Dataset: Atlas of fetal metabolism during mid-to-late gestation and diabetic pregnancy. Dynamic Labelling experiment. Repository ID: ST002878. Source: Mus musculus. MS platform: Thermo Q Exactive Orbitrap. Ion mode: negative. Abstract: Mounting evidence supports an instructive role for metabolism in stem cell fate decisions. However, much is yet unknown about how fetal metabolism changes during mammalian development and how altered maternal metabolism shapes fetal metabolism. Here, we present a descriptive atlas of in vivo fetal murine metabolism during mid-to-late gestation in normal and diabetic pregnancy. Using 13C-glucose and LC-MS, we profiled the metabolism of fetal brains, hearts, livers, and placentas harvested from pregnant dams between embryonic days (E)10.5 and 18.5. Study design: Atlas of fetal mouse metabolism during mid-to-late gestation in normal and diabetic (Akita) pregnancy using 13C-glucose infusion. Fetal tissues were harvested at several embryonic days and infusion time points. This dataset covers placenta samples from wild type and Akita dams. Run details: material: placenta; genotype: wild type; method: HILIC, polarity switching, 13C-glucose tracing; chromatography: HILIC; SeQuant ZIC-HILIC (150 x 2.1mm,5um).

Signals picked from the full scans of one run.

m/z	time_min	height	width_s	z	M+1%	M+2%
289.0492	6.77	9.3e4	25	-	-	-
100.0389	6.77	8.8e4	16	-	-	-
212.0526	6.77	8.1e4	16	-	-	-
265.1472	6.77	7.8e4	38	-	-	-
508.1079	6.77	7.8e4	13	-	-	-
438.1404	6.77	7.1e4	19	-	-	-
366.0560	6.77	6.6e4	19	-	-	-
385.1147	6.77	5.2e4	25	-	-	-
176.0083	6.77	4.8e4	13	-	-	-
430.1551	6.77	4.5e4	16	-	-	-
126.0545	6.77	4.4e4	13	-	-	-
312.1193	6.77	3.9e4	13	-	-	-
439.0881	6.77	2.7e4	13	-	-	-
308.1162	6.82	2.0e5	16	-	-	-
205.0705	6.82	1.9e5	25	-	-	-
308.1124	6.82	1.8e5	16	-	-	-
502.1661	6.82	1.7e5	13	-	-	-
189.0868	6.82	1.7e5	19	-	-	-
442.1226	6.82	1.5e5	10	-	-	-
413.0730	6.82	1.5e5	13	-	-	-
479.0863	6.82	1.4e5	12	-	-	-
386.1082	6.82	1.3e5	12	-	-	-
395.0111	6.82	1.3e5	13	-	-	-
526.1052	6.82	1.2e5	13	-	-	-
461.0759	6.82	1.2e5	16	-	-	-
304.1335	6.82	1.1e5	19	-	-	-
321.0976	6.82	1.1e5	10	-	-	-
518.1304	6.82	9.5e4	13	-	-	-
201.0698	6.82	8.9e4	25	-	-	-
159.0285	6.82	8.2e4	12	-	-	-
305.1026	6.82	7.9e4	13	-	-	-
413.1091	6.82	7.4e4	13	-	-	-
358.1245	6.82	4.7e4	29	-	-	-
171.0761	6.82	4.6e4	41	-	-	-
357.1404	6.82	4.2e4	19	-	-	-
202.0710	6.82	4.1e4	19	-	-	-
141.0169	6.82	3.7e4	19	-	-	-
329.0979	6.82	3.7e4	22	-	-	-
136.9899	6.82	3.5e4	22	-	-	-
403.5541	6.87	2.2e5	16	-	-	-
228.0631	6.87	2.0e5	19	-	-	-
353.0526	6.87	1.9e5	12	-	-	-
195.0616	6.87	1.5e5	12	-	-	-
274.1764	6.87	1.3e5	16	-	-	-
808.1165	6.87	1.3e5	16	-	-	-
282.0326	6.87	1.1e5	22	-	-	-
146.0444	6.87	1.0e5	19	-	-	-
360.0098	6.87	8.7e4	22	-	-	-
176.0552	6.87	6.6e4	22	-	-	-
367.0263	6.87	6.1e4	19	-	-	-
403.0982	6.87	5.0e4	37	-	-	-
116.9271	6.87	4.5e4	28	-	-	-
172.0601	6.87	4.4e4	22	-	-	-
277.1832	6.87	4.1e4	22	-	-	-
291.1988	6.87	2.9e4	19	-	-	-
155.0578	6.92	2.3e5	12	-	-	-
565.1994	6.92	2.0e5	15	-	-	-
185.0750	6.92	1.8e5	22	-	-	-
445.0810	6.92	1.7e5	16	-	-	-
323.0780	6.92	1.7e5	31	-	-	-
352.0922	6.92	1.6e5	16	-	-	-
79.9553	6.92	1.4e5	19	-	-	-
136.0502	6.92	1.4e5	12	-	-	-
426.1285	6.92	1.4e5	22	-	-	-
267.0714	6.92	1.2e5	15	-	-	-
433.1442	6.92	1.2e5	15	-	-	-
463.0918	6.92	1.1e5	12	-	-	-
359.1085	6.92	1.0e5	12	-	-	-
552.1899	6.92	8.8e4	12	-	-	-
198.0065	6.92	7.8e4	25	-	-	-
213.0158	6.92	7.5e4	28	-	-	-
179.9957	6.92	7.5e4	19	-	-	-
167.0642	6.92	5.3e4	34	-	-	-
118.0397	6.97	2.2e5	31	-	-	-
546.1701	6.97	2.2e5	16	-	-	-
223.0489	6.97	1.8e5	19	-	-	-
140.0702	6.97	1.7e5	66	-	-	-
364.0910	6.97	1.7e5	18	-	-	-
456.0849	6.97	1.6e5	21	-	-	-
425.1096	6.97	1.1e5	24	-	-	-
436.1573	6.97	1.0e5	21	-	-	-
396.0939	6.97	9.7e4	16	-	-	-
125.0227	6.97	8.9e4	37	-	-	-
192.9871	6.97	8.8e4	18	-	-	-
394.0781	6.97	8.1e4	37	-	-	-
105.0364	6.97	7.7e4	37	-	-	-
187.0600	6.97	7.6e4	47	-	-	-
396.0816	6.97	7.4e4	37	-	-	-
205.0511	6.97	7.3e4	34	-	-	-
258.0280	6.97	6.7e4	12	-	-	-
378.0835	6.97	6.7e4	25	-	-	-
435.1714	6.97	6.7e4	31	-	-	-
346.1258	6.97	6.7e4	21	-	-	-
359.1187	6.97	6.4e4	18	-	-	-
341.1485	6.97	6.0e4	18	-	-	-
277.0578	7.03	2.0e5	12	-	-	-
78.9572	7.03	1.7e5	18	-	-	-
302.1000	7.03	1.3e5	24	-	-	-
492.1186	7.03	1.2e5	12	-	-	-
216.0502	7.03	1.2e5	31	-	-	-
